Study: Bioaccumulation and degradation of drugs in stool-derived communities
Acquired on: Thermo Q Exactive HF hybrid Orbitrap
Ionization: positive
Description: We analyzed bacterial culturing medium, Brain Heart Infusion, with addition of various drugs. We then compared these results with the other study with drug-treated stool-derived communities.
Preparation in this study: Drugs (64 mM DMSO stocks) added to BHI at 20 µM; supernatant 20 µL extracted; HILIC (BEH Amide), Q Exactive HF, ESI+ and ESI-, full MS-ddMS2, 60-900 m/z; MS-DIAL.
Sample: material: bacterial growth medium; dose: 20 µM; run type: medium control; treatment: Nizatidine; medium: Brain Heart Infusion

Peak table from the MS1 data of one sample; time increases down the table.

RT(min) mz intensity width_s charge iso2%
1.44 213.1003 6.8e5 9 - -
1.45 125.0711 4.2e6 18 1 -
1.45 246.1127 1.3e6 9 1 -
1.45 248.1025 1.1e6 11 - -
1.45 127.0616 8.7e5 7 - -
1.46 104.1073 2.1e6 2 - -
1.46 414.2433 4.4e5 10 - -
1.46 110.0352 1.0e6 7 - -
1.46 128.0456 3.6e5 5 - -
1.47 218.1025 4.3e6 5 1 -
1.47 206.0459 2.0e6 8 - -
1.47 215.1026 1.7e6 16 - -
1.47 267.0775 1.2e6 10 1 -
1.47 240.0843 6.2e5 4 - -
1.47 417.1415 3.7e5 4 - -
1.48 225.1599 1.2e6 13 1 -
1.48 395.1599 5.2e5 5 - -
1.48 307.1502 6.6e5 11 - -
1.48 228.1960 4.0e5 30 - -
1.48 177.1023 3.7e5 11 - -
1.49 104.1073 3.0e6 2 - -
1.49 84.0812 1.8e6 51 - -
1.49 200.0919 1.4e6 14 - -
1.49 198.0874 7.0e5 7 - -
1.50 312.1345 1.9e6 12 - -
1.50 222.0198 8.3e5 8 - -
1.50 181.0609 1.1e6 7 - -
1.50 186.0761 7.0e5 10 - -
1.51 61.0402 1.7e6 19 - -
1.51 127.0392 1.1e6 9 - -
1.52 178.0976 1.3e6 9 1 -
1.53 154.0864 2.8e6 9 1 -
1.53 118.1229 1.7e6 7 - -
1.53 142.1228 1.0e6 12 - -
1.53 218.0848 8.7e5 10 - -
1.53 572.3081 6.6e5 11 1 -
1.53 268.1487 3.9e5 8 - -
1.53 290.1535 1.7e6 7 1 -
1.53 247.0914 1.4e6 9 - -
1.53 229.1224 8.8e5 6 - -
1.53 287.1636 6.4e5 6 - -
1.53 183.0765 4.9e5 8 - -
1.53 61.2732 3.8e5 8 - -
1.53 151.1231 3.7e5 12 - -
1.54 71.0861 4.1e5 7 - -
1.55 104.1073 4.3e6 5 1 -
1.55 130.0864 3.6e6 10 1 -
1.55 181.0972 1.4e6 10 - -
1.55 426.1907 8.3e5 5 1 -
1.55 558.2923 3.6e5 11 - -
1.55 154.0500 4.1e5 5 - -
1.56 305.1532 6.5e5 3 - -
1.56 134.0966 4.2e5 8 - -
1.56 235.1079 3.7e5 7 - -
1.57 191.0486 3.0e6 6 1 -
1.57 267.1454 2.7e6 10 - -
1.57 145.0761 1.8e6 5 - -
1.57 154.0976 1.8e6 6 - -
1.57 230.0482 1.1e6 6 1 -
1.57 332.2004 9.8e5 5 1 -
1.57 130.1228 9.0e5 7 - -
1.57 366.1849 8.9e5 3 - -
1.57 312.1919 8.9e5 24 - -
1.57 121.0763 1.9e6 6 - -
1.57 101.1077 1.2e6 7 - -
1.57 225.1235 7.8e5 24 - -
1.57 273.1235 4.7e5 7 - -
1.57 323.1241 3.6e5 5 - -
1.59 319.1185 4.5e6 3 1 5
1.59 94.0655 4.3e6 4 - -
1.59 98.0968 1.4e6 7 - -
1.59 144.1020 1.1e6 10 - -
1.59 138.0915 1.0e6 7 - -
1.59 224.9958 4.0e5 8 - -
1.60 380.1501 1.5e6 3 1 -
1.60 110.0797 1.3e6 7 - -
1.60 623.3402 7.7e5 6 - -
1.60 259.1442 6.9e5 14 - -
1.60 185.0922 6.9e5 8 - -
1.60 361.1734 6.0e5 3 - -
1.60 439.2554 5.6e5 9 - -
1.60 316.1499 4.6e5 8 - -
1.60 350.1692 3.8e5 17 - -
1.60 148.0969 3.4e6 9 1 -
1.60 211.1078 2.0e6 3 1 -
1.60 237.1599 1.6e6 8 - -
1.60 230.1402 5.0e5 32 - -
1.60 215.9956 4.8e5 4 - -
1.60 345.2134 4.2e5 7 - -
1.61 141.1023 2.4e6 6 1 -
1.61 195.1493 1.7e6 8 - -
1.61 212.1282 1.2e6 11 1 -
1.61 257.1284 9.6e5 7 - -
1.61 209.1285 9.5e5 9 - -
1.61 417.0958 7.7e5 4 - -
1.61 239.1755 6.8e5 16 1 -
1.61 228.1343 5.7e5 8 - -
1.61 373.2448 5.6e5 5 - -
1.61 248.1128 4.8e5 10 - -
1.61 250.1287 4.4e5 6 - -
1.61 192.1496 4.1e5 6 - -
1.61 423.1320 3.5e5 4 - -
1.62 60.0450 3.9e6 6 - -
1.62 463.2415 2.3e6 4 1 -
1.62 315.1453 1.2e6 7 - -
1.62 570.3137 1.2e6 4 1 -
1.62 374.1746 7.7e5 5 - -
1.62 449.2758 3.9e5 4 - -
1.62 236.1647 3.8e5 6 - -
1.62 256.1182 3.6e5 16 - -
1.62 118.0654 2.1e6 37 1 -
1.62 140.0819 2.0e6 6 - -
1.62 136.5074 5.9e5 4 - -
1.62 135.6179 5.4e5 3 - -
1.63 232.1446 8.7e5 7 - -
1.63 360.2131 7.0e5 10 - -
1.63 364.2232 6.2e5 3 - -
1.63 60.7829 6.1e5 6 - -
1.63 288.1918 5.9e5 7 - -
1.63 204.0869 5.6e5 9 - -
1.63 117.0661 5.3e5 5 - -
1.63 60.7838 4.5e5 5 - -
1.63 592.2954 4.3e5 4 - -
1.64 507.2431 1.5e6 3 1 -
1.64 338.0798 9.4e5 7 - -
1.64 284.1605 9.1e5 6 - -
1.64 271.1660 8.5e5 13 - -
1.64 155.1179 7.9e5 7 - -
1.64 376.1867 6.4e5 5 - -
1.64 539.1800 6.2e5 5 1 -
1.64 384.0856 6.1e5 6 - -
1.64 135.6186 5.7e5 1 - -
1.64 287.0698 5.5e5 4 - -
1.64 383.1674 3.7e5 5 - -
1.64 165.1024 1.5e6 7 1 -
1.64 199.1887 1.2e6 91 - -
1.64 343.0589 6.6e5 9 - -
1.64 235.9867 6.5e5 5 - -
1.64 103.0546 5.7e5 7 - -
1.64 188.1646 5.2e5 9 - -
1.64 538.3233 3.7e5 5 - -
1.65 222.1126 4.5e6 7 1 -
1.65 354.1344 3.3e6 4 - -
1.65 195.1130 2.1e6 5 1 -
1.65 227.1502 1.2e6 6 - -
1.65 277.0133 1.0e6 5 - -
1.65 340.1691 9.5e5 3 - -
1.65 119.0354 9.4e5 8 - -
1.65 113.1076 8.9e5 9 - -
1.65 267.1704 8.9e5 7 - -
1.65 115.0868 8.0e5 6 - -
1.65 221.0756 7.2e5 5 - -
1.65 158.0925 7.0e5 4 - -
1.65 265.1172 6.9e5 7 - -
1.65 275.1603 6.4e5 7 - -
1.65 285.1441 5.7e5 4 - -
1.65 116.1072 5.5e5 9 - -
1.65 293.1472 3.9e5 4 - -
1.65 536.3082 3.9e5 5 - -
1.65 176.1070 3.8e5 6 - -
1.65 244.1310 3.7e5 6 - -
1.66 428.2143 1.1e6 3 1 -
1.66 541.1227 6.2e5 4 - -
1.66 99.0556 5.8e5 4 - -
1.66 482.1332 4.8e5 3 - -
1.66 461.2064 4.1e5 2 - -
1.66 352.1732 3.8e5 4 - -
1.66 136.0316 1.4e6 2 - -
1.66 457.2659 5.6e5 9 - -
1.66 146.0965 4.5e5 5 - -
1.66 244.1182 3.5e5 18 - -
1.67 111.0556 3.2e6 16 - -
1.67 97.0764 2.9e6 6 - -
1.67 379.1726 2.6e6 2 1 -
1.67 169.0609 2.0e6 4 1 -
1.67 258.1350 1.5e6 2 - -
1.67 128.0820 9.9e5 5 - -
1.67 171.1129 9.3e5 7 - -
1.67 179.1180 9.3e5 20 - -
1.67 107.0706 8.9e5 66 - -
1.67 241.0619 7.9e5 4 - -
1.67 175.1190 5.4e5 7 - -
1.67 355.1378 4.5e5 4 - -
1.68 159.0278 4.5e6 3 1 -
1.68 155.0816 2.4e6 6 - -
1.68 229.1183 2.2e6 8 1 -
1.68 175.0017 9.6e5 4 - -
1.68 264.1377 8.4e5 5 - -
1.68 253.1549 5.3e5 6 - -
1.68 216.1018 5.3e5 4 - -
1.68 189.1136 4.3e5 7 - -
1.68 299.1240 3.7e5 3 - -
1.68 119.0163 3.5e5 3 - -
1.68 273.0844 4.3e6 2 1 -
1.68 138.0430 2.8e6 4 1 -
1.68 278.1137 2.7e6 5 1 -
1.68 113.0348 2.3e6 4 - -
1.68 217.1184 1.1e6 10 - -
1.68 295.0665 1.1e6 3 - -
1.68 245.0769 1.1e6 3 - -
